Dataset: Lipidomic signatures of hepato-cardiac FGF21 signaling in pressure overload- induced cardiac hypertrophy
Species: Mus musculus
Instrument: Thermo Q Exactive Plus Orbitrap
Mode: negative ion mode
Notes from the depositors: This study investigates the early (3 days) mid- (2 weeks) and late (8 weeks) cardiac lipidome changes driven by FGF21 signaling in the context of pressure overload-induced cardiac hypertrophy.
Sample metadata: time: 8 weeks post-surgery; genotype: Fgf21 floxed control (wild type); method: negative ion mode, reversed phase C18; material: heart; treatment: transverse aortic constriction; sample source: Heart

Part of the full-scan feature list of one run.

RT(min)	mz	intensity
2.81	190.8583	1.7e5
2.81	195.8543	1.7e5
2.81	156.9798	1.6e5
2.81	859.5882	1.4e5
2.81	182.9183	1.3e5
2.81	161.8882	1.3e5
2.81	151.8884	1.3e5
2.81	342.8555	1.2e5
2.81	192.8553	1.1e5
2.81	298.1565	1.0e5
2.81	256.9063	9.7e4
2.81	196.8780	7.4e4
2.81	185.8630	7.2e4
2.81	168.8351	6.2e4
2.81	293.1796	5.9e4
2.81	172.8291	5.9e4
2.83	162.8872	1.2e5
2.83	199.8636	9.5e4
2.83	314.8657	8.7e4
2.83	160.8876	7.8e4
2.83	383.0154	7.7e4
2.83	156.8970	7.0e4
2.83	433.0119	6.4e4
2.83	481.0127	5.8e4
2.86	178.8577	1.6e5
2.86	643.0408	5.9e4
2.87	194.9877	5.7e4
2.91	218.8772	1.2e5
2.97	736.5197	6.3e4
2.99	210.8478	7.8e4
3.00	184.8887	3.4e5
3.01	178.9767	6.9e4
3.02	492.3463	1.5e5
3.03	176.8582	8.0e4
3.06	218.8772	1.1e5
3.11	184.8887	3.5e5
3.11	839.4875	2.2e5
3.11	494.3621	6.1e4
3.12	224.8706	6.7e4
3.12	866.5563	5.9e4
